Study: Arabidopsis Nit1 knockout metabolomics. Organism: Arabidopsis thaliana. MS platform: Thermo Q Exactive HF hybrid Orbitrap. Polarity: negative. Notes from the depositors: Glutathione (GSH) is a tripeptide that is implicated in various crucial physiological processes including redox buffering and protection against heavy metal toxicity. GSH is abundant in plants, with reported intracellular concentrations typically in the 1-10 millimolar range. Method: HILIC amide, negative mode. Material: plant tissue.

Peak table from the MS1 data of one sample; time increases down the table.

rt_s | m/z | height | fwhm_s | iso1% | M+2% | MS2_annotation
216 | 140.968 | 6.0e6 | 1 | - | - |
216 | 309.101 | 5.5e6 | 1 | - | - |
217 | 72.992 | 1.5e7 | 2 | - | - |
217 | 100.003 | 5.4e6 | 5 | 3 | - |
217 | 61.987 | 3.3e8 | 1 | - | - |
218 | 128.034 | 1.5e7 | 7 | 5 | - |
218 | 61.987 | 1.2e8 | 4 | - | - |
222 | 61.987 | 5.5e7 | 5 | - | - |
224 | 399.094 | 7.3e6 | 7 | 19 | 4 |
225 | 219.044 | 7.3e6 | 8 | - | - | C7H11N2O4S-
228 | 61.987 | 3.5e7 | 2 | - | - |
228 | 106.980 | 1.9e7 | 3 | - | - |
230 | 106.980 | 2.2e7 | 2 | 2 | 5 |
230 | 61.987 | 4.0e7 | 3 | - | - |
231 | 128.034 | 9.4e6 | 52 | - | - | C5H6NO3-
231 | 61.987 | 3.8e7 | 2 | - | - |
234 | 61.987 | 3.2e7 | 8 | - | - |
235 | 117.018 | 5.0e7 | 2 | 4 | - | C4H5O4-
238 | 118.021 | 5.9e6 | 3 | - | - |
238 | 73.028 | 6.6e6 | 3 | 4 | - |
240 | 117.018 | 1.4e8 | 5 | - | - | C4H5O4-
240 | 73.028 | 6.9e6 | 3 | 3 | - |
240 | 253.093 | 4.8e6 | 8 | 10 | - |
244 | 61.987 | 3.2e7 | 7 | - | - |
246 | 61.987 | 2.1e7 | 2 | - | - |
247 | 61.987 | 2.6e7 | 2 | - | - |
248 | 61.987 | 2.7e7 | 2 | - | - |
248 | 61.987 | 2.3e7 | 3 | - | - |
255 | 61.987 | 2.9e7 | 3 | - | - |
256 | 99.008 | 2.9e7 | 3 | - | - |
256 | 254.015 | 6.1e7 | 15 | 7 | - |
256 | 112.987 | 1.4e7 | 4 | - | - |
256 | 236.005 | 7.9e6 | 15 | - | - |
256 | 71.013 | 7.7e6 | 6 | 4 | - |
256 | 85.028 | 6.9e6 | 4 | - | - |
256 | 175.024 | 6.5e6 | 10 | 7 | - |
256 | 227.999 | 6.3e6 | 7 | 27 | - |
257 | 61.987 | 2.9e7 | 2 | - | - |
258 | 226.996 | 9.7e7 | 7 | - | - |
258 | 228.993 | 3.1e7 | 9 | 7 | 2 |
258 | 61.987 | 2.8e7 | 3 | - | - |
258 | 112.987 | 1.7e7 | 3 | - | - |
260 | 173.008 | 1.2e8 | 9 | 7 | 1 |
260 | 142.998 | 6.5e7 | 9 | 6 | 1 | C5H3O5-
260 | 347.026 | 4.6e7 | 8 | 14 | 3 | C12H11O12-
260 | 129.018 | 3.8e7 | 11 | - | - | C5H5O4-
260 | 99.008 | 3.7e7 | 7 | 4 | - |
260 | 103.002 | 2.3e7 | 17 | - | - |
260 | 111.008 | 2.1e7 | 11 | 5 | 1 |
260 | 365.036 | 1.5e7 | 8 | 14 | 4 | C12H13O13-
260 | 219.014 | 1.4e7 | 13 | - | - | C7H7O8-
260 | 191.019 | 1.3e7 | 11 | - | - | C6H7O7-
260 | 295.031 | 9.1e6 | 16 | 10 | - |
260 | 71.013 | 8.7e6 | 3 | - | - |
260 | 85.028 | 8.5e6 | 7 | - | - |
260 | 145.013 | 6.3e6 | 11 | 7 | - |
260 | 237.025 | 6.2e6 | 11 | 8 | - |
260 | 122.975 | 6.1e6 | 9 | - | - | C2H3O4S-
262 | 270.946 | 3.7e7 | 4 | 6 | 94 |
262 | 61.987 | 2.5e7 | 3 | - | - |
262 | 387.130 | 2.0e7 | 6 | 19 | 3 |
262 | 122.975 | 5.1e6 | 7 | - | - | C2H3O4S-
263 | 71.013 | 5.1e6 | 3 | - | - |
264 | 207.029 | 2.8e7 | 5 | 10 | 1 | C10H7O5-
264 | 61.987 | 2.4e7 | 4 | - | - |
266 | 61.987 | 2.2e7 | 2 | - | - |
269 | 61.987 | 2.1e7 | 3 | - | - |
269 | 134.046 | 6.8e6 | 5 | 6 | - |
270 | 61.987 | 1.8e7 | 3 | - | - |
277 | 61.987 | 1.9e7 | 3 | - | - |
280 | 85.028 | 4.9e6 | 2 | - | - |
281 | 129.018 | 3.2e7 | 3 | - | - | C5H5O4-
281 | 112.987 | 1.4e7 | 3 | - | - |
282 | 348.029 | 6.4e6 | 6 | - | - |
282 | 145.013 | 6.0e6 | 4 | - | - |
283 | 129.018 | 3.6e7 | 4 | 6 | 1 | C5H5O4-
283 | 61.987 | 3.2e7 | 8 | - | - |
283 | 365.036 | 1.6e7 | 6 | - | - | C12H13O13-
283 | 71.013 | 8.6e6 | 4 | 3 | - |
283 | 85.028 | 7.6e6 | 6 | 5 | - |
283 | 237.025 | 5.2e6 | 7 | - | - |
283 | 226.996 | 1.3e8 | 6 | 7 | 31 |
283 | 173.008 | 1.2e8 | 6 | 7 | 1 |
283 | 254.015 | 7.5e7 | 8 | 6 | 2 |
283 | 142.998 | 6.3e7 | 7 | 5 | 1 | C5H3O5-
283 | 347.026 | 4.4e7 | 6 | - | - | C12H11O12-
283 | 99.008 | 3.7e7 | 7 | - | - |
283 | 111.008 | 1.9e7 | 7 | 6 | - |
283 | 219.014 | 1.4e7 | 7 | 7 | 2 | C7H7O8-
283 | 191.019 | 1.3e7 | 7 | 8 | 2 | C6H7O7-
283 | 236.005 | 1.0e7 | 8 | 7 | - |
283 | 175.024 | 6.6e6 | 6 | 7 | - |
285 | 128.034 | 6.6e6 | 38 | - | - |
285 | 237.040 | 5.0e6 | 3 | 12 | - |
288 | 61.987 | 2.0e7 | 5 | - | - |
289 | 476.109 | 7.9e7 | 5 | 21 | 12 | (Methylsulfanyl)octyl glucosinolate, C16H31NO9S3 [M-H]-
293 | 61.987 | 2.0e7 | 4 | - | - |
294 | 112.987 | 5.2e6 | 6 | 5 | - |
298 | 237.040 | 5.0e7 | 6 | 12 | - |
298 | 121.028 | 2.7e7 | 5 | 8 | - |
298 | 189.003 | 1.6e7 | 4 | - | - | C6H5O7-
298 | 577.157 | 5.3e6 | 3 | 29 | 7 |
299 | 117.018 | 9.8e6 | 4 | 4 | 1 | C4H5O4-
299 | 89.023 | 6.0e6 | 4 | 4 | - |
299 | 61.987 | 1.3e7 | 5 | - | - |
299 | 161.968 | 1.2e7 | 5 | 4 | 9 |
299 | 353.996 | 1.0e7 | 5 | 10 | 8 |
299 | 379.016 | 7.4e6 | 3 | 14 | 3 |
302 | 476.109 | 9.1e7 | 3 | 19 | 12 |
303 | 61.987 | 1.6e7 | 2 | - | - |
304 | 129.018 | 7.7e6 | 5 | - | - | C5H5O4-
305 | 61.987 | 1.7e7 | 1 | - | - |
307 | 61.987 | 1.7e7 | 5 | - | - |
307 | 364.125 | 1.0e7 | 5 | 15 | 3 | C14H22NO10-
307 | 295.031 | 8.2e6 | 4 | 11 | 2 |
307 | 129.018 | 7.4e6 | 2 | - | - | C5H5O4-
307 | 577.157 | 5.5e6 | 3 | 31 | 7 |
308 | 416.106 | 8.6e6 | 3 | 17 | 6 |
309 | 87.007 | 8.1e6 | 4 | 3 | 1 |
309 | 279.036 | 7.5e6 | 6 | 11 | 2 | C9H11O10-
310 | 462.094 | 3.8e7 | 3 | 18 | 12 | 7-methylthioheptyl glucosinolate, C15H29NO9S3 [M-H]-
315 | 341.085 | 1.0e7 | 4 | 13 | 8 |
317 | 477.064 | 2.3e8 | 3 | 20 | 8 |
317 | 96.959 | 9.7e6 | 3 | - | - |
318 | 61.987 | 1.9e7 | 2 | - | - |
319 | 402.090 | 1.3e7 | 3 | 14 | 8 |
320 | 448.078 | 1.3e7 | 2 | 18 | 12 | C14H26NO9S3-
321 | 494.080 | 2.3e7 | 3 | 21 | 8 | C18H24NO11S2-
323 | 61.987 | 1.7e7 | 5 | - | - |
324 | 61.987 | 1.6e7 | 5 | - | - |
327 | 133.013 | 5.3e6 | 2 | - | - | C4H5O5-
328 | 96.959 | 5.7e6 | 2 | - | - |
328 | 480.064 | 6.7e7 | 3 | 20 | 8 | Glucomalcomiin, C17H23NO11S2 [M-H]-
328 | 61.987 | 7.2e6 | 3 | - | - |
329 | 339.072 | 2.4e8 | 5 | 16 | 3 | C15H15O9-
329 | 223.061 | 4.2e7 | 5 | 12 | 1 | C11H11O5-
329 | 133.013 | 1.8e7 | 2 | 5 | 1 | C4H5O5-
330 | 422.059 | 1.8e7 | 3 | 17 | 9 | C15H20NO9S2-
330 | 96.959 | 6.7e6 | 3 | - | - |
331 | 434.062 | 1.2e8 | 3 | 16 | 11 |
332 | 61.987 | 1.5e7 | 4 | - | - |
332 | 309.119 | 7.5e6 | 4 | 12 | 2 |
333 | 388.074 | 1.6e7 | 3 | 13 | 8 |
333 | 61.987 | 1.3e7 | 1 | - | - |
333 | 157.036 | 3.8e7 | 3 | 4 | 1 | C4H5N4O3-
334 | 61.987 | 1.6e7 | 2 | - | - |
334 | 61.987 | 1.4e7 | 2 | - | - |
334 | 133.013 | 5.9e6 | 7 | - | - | C4H5O5-
338 | 309.119 | 9.6e6 | 4 | 14 | 2 |
338 | 61.987 | 1.5e7 | 6 | - | - |
339 | 226.996 | 1.2e7 | 12 | - | - |
340 | 61.987 | 1.3e7 | 2 | - | - |
340 | 61.987 | 1.6e7 | 3 | - | - |
341 | 254.015 | 2.7e7 | 12 | 7 | 2 |
342 | 61.987 | 1.5e7 | 3 | - | - |
345 | 420.046 | 4.3e8 | 3 | 15 | 12 |
345 | 500.003 | 1.2e7 | 3 | 16 | 18 |
345 | 841.102 | 5.0e6 | 3 | 31 | 31 |
345 | 96.959 | 9.7e6 | 3 | - | - |
347 | 61.987 | 1.5e7 | 2 | - | - |
348 | 254.015 | 2.7e7 | 11 | 7 | 2 |
349 | 61.987 | 1.1e7 | 2 | - | - |
350 | 61.987 | 1.4e7 | 2 | - | - |
353 | 226.996 | 1.4e7 | 10 | 7 | 32 |
353 | 151.060 | 6.1e6 | 5 | 6 | 1 |
355 | 61.987 | 1.4e7 | 5 | - | - |
355 | 593.152 | 1.4e7 | 3 | 30 | 7 |
356 | 339.108 | 6.5e6 | 3 | 17 | 2 |
359 | 420.047 | 5.8e6 | 3 | - | - | 4-Methylthiobutyl glucosinolate, C12H23NO9S3 [M-H]-
360 | 339.072 | 4.4e8 | 5 | 17 | 3 | Sinapoyl malate, C15H16O9 [M-H]-
360 | 223.061 | 2.4e8 | 6 | 12 | 1 |
360 | 477.064 | 1.1e8 | 2 | 20 | 8 |
360 | 96.959 | 3.7e7 | 2 | - | - |
360 | 679.153 | 3.1e7 | 6 | 33 | 9 | C30H31O18-
360 | 299.985 | 1.6e7 | 3 | - | - |
360 | 531.100 | 1.3e7 | 11 | - | - |
360 | 437.040 | 8.8e6 | 5 | 19 | 3 |
360 | 149.023 | 5.7e6 | 5 | 7 | - |
360 | 224.866 | 1.0e7 | 3 | - | - |
360 | 194.927 | 8.5e6 | 4 | - | - |
361 | 447.054 | 1.9e8 | 3 | 19 | 8 |
363 | 406.031 | 6.2e7 | 2 | 12 | 12 | 3-Methylthio-n-propyl glucosinolate, C11H21NO9S3 [M-H]-
363 | 61.987 | 8.2e6 | 4 | - | - |
366 | 61.987 | 1.3e7 | 3 | - | - |
367 | 61.987 | 1.2e7 | 2 | - | - |
370 | 61.987 | 1.1e7 | 3 | - | - |
371 | 254.015 | 2.2e7 | 9 | 7 | 2 |
371 | 61.987 | 1.3e7 | 3 | - | - |
371 | 226.996 | 9.8e6 | 9 | 7 | 31 |
373 | 534.129 | 5.2e6 | 7 | 24 | - |
375 | 194.048 | 2.2e9 | 4 | 6 | 4 | C6H13NO4S [M-H]-
375 | 389.106 | 1.9e8 | 4 | 13 | 8 |
375 | 79.956 | 1.8e7 | 5 | - | - |
375 | 195.048 | 1.1e7 | 3 | - | - |
377 | 386.076 | 5.4e7 | 7 | 14 | 3 |
377 | 194.056 | 3.1e7 | 6 | - | - |
378 | 432.154 | 5.8e6 | 4 | 14 | - |
378 | 283.103 | 8.6e6 | 3 | 12 | - |
380 | 61.987 | 8.3e6 | 2 | - | - |
381 | 663.209 | 5.3e6 | 2 | 31 | 8 |
